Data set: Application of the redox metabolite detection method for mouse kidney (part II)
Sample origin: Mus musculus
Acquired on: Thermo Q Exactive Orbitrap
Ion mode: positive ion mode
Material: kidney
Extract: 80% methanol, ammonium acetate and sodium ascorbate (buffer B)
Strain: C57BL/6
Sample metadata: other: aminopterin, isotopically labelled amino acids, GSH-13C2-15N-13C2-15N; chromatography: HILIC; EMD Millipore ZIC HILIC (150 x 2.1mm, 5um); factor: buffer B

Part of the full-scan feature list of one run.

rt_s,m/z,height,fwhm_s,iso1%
393,508.276,5.8e5,21,27
393,138.049,5.5e5,19,-
393,245.082,3.5e5,24,-
393,144.066,3.1e5,30,-
393,168.066,2.7e5,46,-
393,186.112,2.2e5,21,-
393,464.374,1.7e5,77,-
393,138.062,1.4e5,10,-
393,476.198,8.8e4,21,-
393,286.995,7.0e4,13,-
395,260.053,9.8e5,27,-
395,275.160,4.5e5,19,16
395,487.180,2.6e5,15,43
395,128.953,2.1e5,42,-
395,371.129,1.9e5,27,-
395,487.163,1.7e5,15,-
395,228.134,1.4e5,25,-
395,213.084,1.1e5,22,-
395,325.160,1.1e5,25,-
395,289.212,1.1e5,19,-
395,326.071,9.4e4,27,-
396,282.048,2.5e5,22,-
396,159.076,1.4e5,19,-
396,195.102,1.4e5,92,-
396,262.051,7.2e4,25,-
396,340.148,6.7e4,15,-
398,191.103,8.5e5,24,-
398,266.074,8.2e5,21,11
398,465.169,5.4e5,19,24
398,322.187,2.3e5,24,-
398,173.092,1.1e5,27,-
398,455.167,1.0e5,22,-
398,481.153,9.4e4,19,-
398,297.058,9.2e4,33,-
398,248.094,8.3e4,18,-
398,141.066,7.7e4,15,-
398,143.082,7.2e4,24,-
398,383.034,7.1e4,9,-
398,340.187,6.5e4,18,-
399,318.166,4.3e5,21,13
399,297.144,1.1e5,31,-
399,245.186,7.9e4,16,-
399,205.118,6.8e4,13,-
401,217.068,9.9e4,19,-
402,256.129,2.3e5,21,-
402,301.175,8.1e4,22,-
402,396.113,7.1e4,13,-
402,810.599,6.6e4,28,-
404,295.129,8.4e5,30,17
404,229.154,5.1e5,22,14
404,246.094,2.3e5,21,-
404,245.161,1.9e5,15,-
404,162.112,1.7e5,34,-
404,308.124,1.7e5,15,-
404,395.129,1.5e5,21,-
404,369.428,1.3e5,67,-
404,382.171,1.2e5,19,-
404,317.111,1.0e5,19,-
404,294.181,8.4e4,19,-
404,442.120,8.2e4,12,-
404,169.134,6.6e4,31,-
404,237.108,6.5e4,37,-
405,175.023,1.1e6,21,6
405,301.150,1.1e6,21,11
405,234.077,8.9e5,21,9
405,197.005,6.4e5,19,-
405,267.058,5.9e5,16,-
405,224.113,5.9e5,27,-
405,187.108,4.2e5,22,-
405,250.051,4.0e5,25,-
405,198.099,3.1e5,21,-
405,182.048,2.8e5,19,-
405,283.126,2.6e5,19,-
405,323.036,2.3e5,16,-
405,367.143,2.1e5,19,-
405,404.152,2.0e5,18,-
405,245.077,1.9e5,21,-
405,126.055,1.9e5,53,-
405,212.978,1.7e5,19,-
405,292.175,1.6e5,24,-
405,218.986,1.3e5,22,-
405,319.186,1.1e5,19,-
405,319.223,1.1e5,16,-
405,352.124,1.1e5,22,-
405,197.114,1.1e5,16,-
405,231.134,1.0e5,12,-
405,425.214,9.8e4,21,-
405,306.118,8.2e4,19,-
405,232.043,8.1e4,39,-
405,187.071,7.2e4,22,-
405,274.128,7.0e4,15,-
407,174.039,9.7e5,18,5
407,190.013,6.1e5,18,-
407,190.997,2.8e5,21,-
407,220.118,2.3e5,24,-
407,187.058,2.2e5,19,-
407,358.186,1.3e5,31,-
407,479.089,1.3e5,16,-
407,283.032,1.3e5,15,-
407,75.026,1.2e5,19,-
407,327.056,8.9e4,13,-
407,338.342,7.3e4,48,-
407,244.118,7.0e4,36,-
407,227.086,6.9e4,15,-
407,262.068,6.9e4,9,-
407,282.083,6.8e4,18,-
407,180.102,6.5e4,31,-
407,385.256,6.4e4,19,-
408,352.142,9.8e4,21,-
408,216.030,6.7e4,27,-
408,317.170,6.4e4,27,-
409,251.069,3.5e5,22,-
409,189.123,1.0e5,25,-
409,209.059,9.3e4,31,-
409,116.053,7.4e4,48,-
409,272.160,7.0e4,12,-
411,204.134,1.0e6,19,9
411,282.119,9.5e5,22,-
411,188.128,7.6e5,21,12
411,351.008,3.0e5,18,-
412,198.974,4.5e5,19,-
412,151.112,8.6e4,86,-
412,312.167,6.8e4,25,-
414,176.992,5.7e5,21,-
414,244.111,2.3e5,19,-
414,197.053,1.6e5,18,-
414,170.151,1.3e5,30,-
414,214.948,1.3e5,19,-
414,357.213,1.2e5,19,-
414,220.129,9.0e4,18,-
414,261.242,8.8e4,82,-
414,344.229,8.6e4,22,-
414,180.069,7.9e4,10,-
415,127.050,1.1e6,19,-
415,175.071,7.5e5,19,9
415,172.037,4.7e5,19,-
415,304.102,3.3e5,21,21
415,188.054,2.6e5,25,-
415,185.165,2.3e5,34,-
415,208.048,1.6e5,18,-
415,98.984,1.2e5,25,-
415,200.122,9.3e4,18,-
415,352.977,8.6e4,13,-
415,195.052,8.4e4,31,-
415,188.103,8.1e4,19,-
415,358.980,7.8e4,27,-
415,576.410,7.1e4,37,-
417,160.097,7.0e5,21,10
417,200.068,2.3e5,22,-
417,173.055,9.7e4,28,-
417,374.959,7.2e4,13,-
417,178.131,7.2e4,27,-
417,300.108,6.9e4,9,-
418,235.092,4.9e5,19,-
418,158.045,4.0e5,18,-
418,172.096,3.6e5,27,-
418,217.118,2.8e5,33,-
418,272.089,2.2e5,15,-
418,217.082,1.5e5,19,-
418,248.070,8.4e4,16,-
418,214.191,7.4e4,43,-
418,203.139,7.0e4,18,-
418,244.191,6.9e4,25,-
418,153.091,6.8e4,67,-
420,103.050,2.9e5,18,-
420,118.083,2.3e5,16,-
420,230.139,1.8e5,25,-
420,214.056,1.0e5,15,-
420,204.028,9.3e4,22,-
420,145.024,8.0e4,13,-
420,398.095,7.9e4,9,-
420,374.080,7.2e4,15,-
420,202.043,6.9e4,15,-
421,192.074,9.1e5,19,10
421,269.034,3.4e5,24,-
421,170.080,2.3e5,13,-
421,118.081,1.9e5,13,-
421,129.102,1.6e5,19,-
421,118.092,1.1e5,18,-
421,196.001,1.1e5,24,-
421,84.081,9.2e4,15,-
421,399.347,7.1e4,30,-
423,267.038,8.2e5,22,-
423,161.096,5.8e5,334,-
423,352.171,4.1e5,18,-
423,379.238,3.1e5,98,-
423,125.071,2.5e5,95,-
423,96.068,2.4e5,18,-
423,109.076,2.2e5,19,-
423,126.103,1.8e5,22,-
423,287.160,1.6e5,18,-
423,81.045,1.6e5,24,-
423,318.154,1.3e5,19,-
423,262.091,1.1e5,25,-
423,214.082,8.5e4,15,-
423,82.052,7.0e4,12,-
423,254.125,7.0e4,12,-
423,89.060,6.9e4,12,-
424,240.109,5.0e5,22,-
424,176.092,3.1e5,22,-
424,160.133,1.8e5,22,-
424,199.069,1.4e5,18,-
424,339.176,1.3e5,21,-
424,223.049,1.1e5,16,-
424,222.145,1.1e5,16,-
424,182.022,9.9e4,19,-
424,320.116,9.0e4,15,-
424,588.447,8.4e4,22,-
424,167.070,7.9e4,21,-
424,198.113,7.7e4,7,-
424,234.134,7.7e4,30,-
424,196.097,7.3e4,15,-
424,198.124,6.3e4,16,-
426,177.051,2.2e5,19,-
426,118.082,2.2e5,16,-
426,343.091,1.2e5,13,-
426,317.149,8.7e4,71,-
426,118.052,8.4e4,18,-
426,463.147,7.2e4,50,-
426,123.117,6.7e4,18,-
427,452.176,1.7e5,18,-
427,162.050,1.5e5,19,-
427,222.043,1.5e5,27,-
427,705.581,6.6e4,12,-
427,488.358,6.5e4,16,-
429,322.055,1.0e6,27,12
429,332.170,3.6e5,19,-
429,77.091,1.6e5,19,-
429,356.218,1.2e5,21,-
429,86.096,9.2e4,18,-
429,232.093,8.7e4,15,-
429,128.071,8.2e4,64,-
429,285.200,7.0e4,13,-
430,288.203,5.8e5,28,16
430,734.570,4.1e5,83,-
430,227.114,3.8e5,16,-
430,205.101,3.6e5,18,-
430,830.129,3.1e5,19,44
430,616.177,2.5e5,80,55
430,260.197,2.0e5,28,-
430,384.188,1.5e5,25,-
430,260.124,1.5e5,13,-
430,852.110,1.4e5,10,-
430,299.159,1.3e5,34,-
430,393.586,1.2e5,18,-
430,286.104,1.1e5,12,-
430,786.599,1.1e5,30,-
430,357.177,1.1e5,33,-
430,374.149,1.1e5,9,-
430,282.050,1.1e5,18,-
430,194.102,9.4e4,24,-
430,169.122,9.4e4,58,-
430,358.198,9.4e4,21,-
430,157.122,7.1e4,59,-
430,348.176,6.8e4,13,-
430,118.120,6.5e4,21,-
432,266.076,5.0e5,19,-
432,217.154,4.6e5,18,-
432,214.091,2.3e5,70,-
432,286.139,1.4e5,56,-
432,447.347,1.3e5,93,-
432,164.074,1.3e5,15,-
432,277.089,1.1e5,19,-
432,303.155,1.0e5,25,-
432,87.463,7.8e4,13,-
432,398.203,7.4e4,18,-
432,288.144,7.3e4,12,-
433,808.147,9.7e5,19,34
433,87.351,2.5e5,16,-
433,163.075,1.5e5,96,-
433,147.076,1.5e5,22,-
433,280.121,1.4e5,15,-
433,147.047,1.2e5,16,-
433,610.184,1.2e5,58,-
433,270.145,9.6e4,27,-
433,285.095,8.8e4,16,-
433,324.053,8.3e4,15,-
433,200.184,8.2e4,86,-
433,191.111,7.1e4,85,-
433,810.600,6.9e4,24,-
433,333.174,6.6e4,16,-
435,138.055,6.4e5,36,-
435,457.112,5.7e5,18,22
435,310.176,3.1e5,24,-
435,87.350,1.9e5,16,-
435,281.080,1.2e5,19,-
435,261.108,1.2e5,16,-
435,354.103,1.1e5,45,-
435,388.154,9.2e4,25,-
435,824.116,9.2e4,22,-
435,262.103,7.7e4,13,-
435,819.136,7.7e4,9,-
435,328.063,7.2e4,15,-
436,116.065,2.9e5,18,-
436,187.108,2.8e5,16,-
436,399.162,9.0e4,9,-
436,180.110,8.2e4,83,-
438,117.068,3.9e5,7,-
438,258.110,3.2e5,18,-
438,432.121,1.8e5,13,-
438,824.150,1.4e5,15,-
438,337.143,1.3e5,9,-
438,796.405,1.0e5,9,-
438,317.170,1.0e5,13,-
438,341.182,9.6e4,28,-
438,374.192,8.8e4,6,-
438,244.190,7.0e4,9,-
438,173.165,7.0e4,27,-
438,166.097,6.8e4,22,-
439,146.027,5.4e5,96,-
439,337.160,3.3e5,21,-
439,379.153,1.6e5,21,-
439,113.107,1.4e5,31,-
439,384.151,1.4e5,13,-
439,235.038,1.1e5,19,-
439,203.183,9.2e4,82,-
439,250.086,8.7e4,83,-
439,209.090,7.8e4,12,-
439,315.165,6.8e4,18,-
441,416.146,9.6e5,16,19
441,206.045,3.4e5,22,-
441,257.124,2.8e5,24,-
441,228.232,2.3e5,93,-
441,150.998,2.1e5,19,-
441,206.102,2.0e5,19,-
441,406.182,1.7e5,86,-
441,176.128,1.7e5,33,-
441,438.128,1.7e5,15,-
441,116.064,1.7e5,27,-
441,431.250,1.3e5,19,-
441,398.166,1.1e5,21,-
441,354.202,1.1e5,22,-
441,275.196,1.1e5,24,-
441,263.069,1.1e5,12,-
441,376.153,1.0e5,16,-
441,294.227,9.7e4,85,-
441,308.091,9.0e4,12,-
441,247.129,8.5e4,33,-
441,358.980,7.6e4,10,-
441,89.060,7.3e4,25,-
441,238.180,7.1e4,16,-
441,783.573,7.0e4,16,-
441,115.964,6.6e4,7,-
441,293.116,6.3e4,12,-
442,116.076,3.3e5,24,-
442,327.158,2.5e5,19,-
442,150.112,1.4e5,90,-
442,218.139,8.1e4,15,-
442,222.113,7.8e4,7,-
442,345.177,7.6e4,13,-
442,322.295,7.1e4,31,-
444,182.190,2.3e5,44,-
444,158.100,2.3e5,25,-
444,75.076,2.1e5,16,-
444,225.087,1.6e5,21,-
444,183.078,1.6e5,27,-
444,867.190,1.2e5,15,-
444,241.129,1.2e5,18,-
444,371.316,8.4e4,79,-
445,171.113,9.7e5,98,-
445,247.092,3.2e5,22,-
445,178.119,2.5e5,19,-
445,273.108,2.4e5,19,-
445,314.161,2.2e5,22,-
445,136.022,2.0e5,92,-
445,326.132,1.7e5,19,-
445,276.126,1.5e5,15,-
445,273.144,9.7e4,27,-
445,460.110,9.4e4,15,-
445,164.053,8.0e4,10,-
445,331.144,7.8e4,19,-
445,274.076,7.3e4,15,-
445,279.046,6.9e4,13,-
447,304.150,8.5e5,19,15
447,90.055,4.8e5,15,-
447,400.146,3.9e5,15,20
447,231.134,3.5e5,15,-
447,488.395,2.7e5,136,-
447,409.182,1.6e5,30,-
447,588.110,1.6e5,15,-
447,160.034,1.2e5,15,-
447,305.170,9.8e4,31,-
447,156.102,9.0e4,19,-
447,139.018,9.0e4,71,-
447,170.117,8.4e4,16,-
447,392.135,8.1e4,15,-
447,212.164,7.0e4,12,-
448,123.044,7.6e5,21,9
448,291.105,6.7e5,15,10
448,117.068,4.8e5,13,-
448,121.081,4.3e5,16,-
448,90.091,3.8e5,22,-
448,204.063,2.8e5,12,-
448,138.052,1.9e5,13,-
448,370.153,1.8e5,18,-
448,237.196,1.6e5,40,-
448,199.169,1.5e5,92,-
448,159.065,1.5e5,19,-
448,235.169,1.2e5,88,-
448,390.223,1.2e5,18,-
